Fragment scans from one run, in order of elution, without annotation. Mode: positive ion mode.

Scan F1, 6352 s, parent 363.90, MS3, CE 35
291.726=17 318.817=100 319.882=51

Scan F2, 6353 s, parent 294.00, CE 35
186.051=6 204.098=8 234.017=10 246.161=4 257.814=6 271.023=5 276.062=100

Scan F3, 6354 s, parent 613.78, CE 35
517.756=92 553.325=100 568.128=30 584.435=57

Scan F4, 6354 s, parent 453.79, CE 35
316.753=5 363.933=100 365.289=9 408.980=9 424.349=7 429.806=5 431.069=6 444.316=11

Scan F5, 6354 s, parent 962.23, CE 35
425.392=61 881.710=100

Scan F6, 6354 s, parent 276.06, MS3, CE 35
131.910=7 170.100=23 173.947=64 181.958=10 187.952=14 198.062=36 199.948=53 209.865=27 215.811=16 216.965=17 217.968=4 228.156=100 239.980=12 246.017=13 258.017=87

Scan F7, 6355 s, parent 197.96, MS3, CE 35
140.024=8 141.901=10 167.926=7 168.982=22 169.923=100

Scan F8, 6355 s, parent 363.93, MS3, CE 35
115.621=9 318.936=100 319.915=80

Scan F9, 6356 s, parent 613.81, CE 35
491.744=34 522.258=38 533.665=20 558.378=100 579.603=41 593.855=84 598.432=28

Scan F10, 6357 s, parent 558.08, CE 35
306.100=53 439.210=100 492.246=21 498.481=18 502.003=30 533.871=93 535.677=62

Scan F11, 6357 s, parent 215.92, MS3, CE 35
131.948=6 139.849=10 142.010=10 157.562=19 168.020=5 169.844=51 172.133=5 185.995=17 186.916=71 187.778=5 197.904=100

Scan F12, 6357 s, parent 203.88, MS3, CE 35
185.968=100

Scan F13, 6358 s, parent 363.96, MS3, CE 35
97.486=8 273.826=5 291.792=14 318.830=48 319.853=100

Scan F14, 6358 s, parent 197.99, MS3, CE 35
139.419=7 142.083=19 153.843=46 169.825=100

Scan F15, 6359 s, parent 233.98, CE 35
173.945=8 175.807=5 185.932=11 197.937=5 203.910=10 215.994=100

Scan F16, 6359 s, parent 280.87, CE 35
164.056=14 220.923=9 234.835=12 248.949=24 251.134=15 259.983=14 262.321=9 262.938=37 265.077=100 271.980=5

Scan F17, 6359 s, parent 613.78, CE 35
488.596=100 502.169=34 523.966=71 552.271=85

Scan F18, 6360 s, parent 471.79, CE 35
278.947=45 430.890=29 441.673=24 453.223=100 454.145=56 462.473=24 465.341=82

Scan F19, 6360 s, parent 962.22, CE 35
962.564=100

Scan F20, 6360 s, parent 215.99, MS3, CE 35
139.805=4 141.815=5 157.907=19 168.893=6 169.967=41 186.425=23 187.084=18 187.976=4 197.984=100

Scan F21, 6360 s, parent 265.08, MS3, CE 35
92.440=9 249.061=100

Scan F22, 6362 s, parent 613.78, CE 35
522.510=100

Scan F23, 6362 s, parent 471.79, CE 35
443.287=15 445.214=36 448.607=73 453.781=100

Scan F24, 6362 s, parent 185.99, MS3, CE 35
127.862=100 146.057=45 157.769=17

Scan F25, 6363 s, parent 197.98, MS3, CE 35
126.179=14 139.890=24 141.576=25 167.752=5 169.001=36 169.863=100

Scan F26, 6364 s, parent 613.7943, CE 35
574.018=32 594.466=31 604.807=100

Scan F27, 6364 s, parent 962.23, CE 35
495.215=100

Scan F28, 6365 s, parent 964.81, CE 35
501.757=60 848.061=100

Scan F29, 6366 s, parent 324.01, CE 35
173.872=6 212.039=8 234.032=61 251.994=11 264.040=6 268.226=100 269.928=23 278.050=5 287.902=47 306.021=28

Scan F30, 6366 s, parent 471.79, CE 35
167.430=14 453.901=13 459.734=100

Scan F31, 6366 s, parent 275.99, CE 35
174.192=23 182.050=8 198.163=5 199.246=35 200.079=18 204.027=10 209.974=26 211.816=13 215.936=55 218.251=29 228.142=22 232.049=6 234.855=100 235.871=20 248.893=12 257.912=88 261.709=23

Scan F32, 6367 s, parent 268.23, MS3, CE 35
212.170=100

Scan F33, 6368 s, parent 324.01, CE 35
233.855=58 268.186=100 269.958=7 288.024=37 300.926=8 306.018=19

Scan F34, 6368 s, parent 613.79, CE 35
384.165=36 530.981=73 555.094=32 580.965=100 590.351=89

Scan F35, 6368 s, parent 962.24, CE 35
283.049=100

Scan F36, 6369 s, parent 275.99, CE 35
173.873=22 181.944=31 185.936=74 198.091=11 204.006=50 209.894=9 215.983=27 218.056=30 228.110=69 229.968=31 231.941=8 234.956=100 236.973=11 239.973=10 246.016=33 258.044=100 261.258=15 273.171=34

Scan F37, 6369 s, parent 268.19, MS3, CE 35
212.150=100

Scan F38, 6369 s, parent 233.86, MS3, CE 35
157.943=6 173.798=13 186.095=25 204.000=9 216.045=100

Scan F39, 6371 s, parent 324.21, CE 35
234.034=40 257.901=6 268.257=100 269.753=7 288.008=38 305.922=9

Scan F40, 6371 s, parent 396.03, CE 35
234.267=48 276.133=47 276.781=7 278.306=9 289.980=22 318.875=7 335.973=73 349.882=5 357.914=36 377.966=67 378.752=15 386.353=6 387.163=100 389.331=30

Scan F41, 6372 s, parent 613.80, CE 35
261.196=19 356.175=27 500.806=87 576.034=77 585.251=43 596.020=100

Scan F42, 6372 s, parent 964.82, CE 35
259.964=61 646.737=100

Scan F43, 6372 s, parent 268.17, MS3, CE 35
212.099=100

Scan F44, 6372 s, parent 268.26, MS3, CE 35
212.110=100

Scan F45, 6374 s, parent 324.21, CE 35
212.137=5 216.145=13 234.085=36 239.823=7 244.021=5 268.147=100 270.005=11 287.932=36 296.041=7 306.100=20 307.895=4 315.355=7

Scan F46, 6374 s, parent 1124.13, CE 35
661.818=100

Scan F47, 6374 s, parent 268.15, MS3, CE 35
211.980=100

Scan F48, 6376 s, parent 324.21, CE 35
234.046=27 268.156=100 269.874=11 288.098=11 299.054=4 306.063=19

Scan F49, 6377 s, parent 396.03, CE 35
224.015=5 233.982=100 275.993=65 291.698=21 294.274=23 329.852=8 336.089=33 337.092=17 337.805=8 338.973=21 349.414=9 355.955=30 365.049=19 372.686=9 377.814=9 380.355=10 381.309=10 387.421=67 391.379=12

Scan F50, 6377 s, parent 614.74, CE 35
517.409=56 591.084=10 591.892=100

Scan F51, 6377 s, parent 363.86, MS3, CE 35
273.935=7 292.115=6 318.950=100 319.897=50

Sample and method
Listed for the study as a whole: food metagenome, blank sample
Acquired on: LTQ-FT (Thermo Fisher Scientific)
This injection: food: Honey; organism: food metagenome
Title: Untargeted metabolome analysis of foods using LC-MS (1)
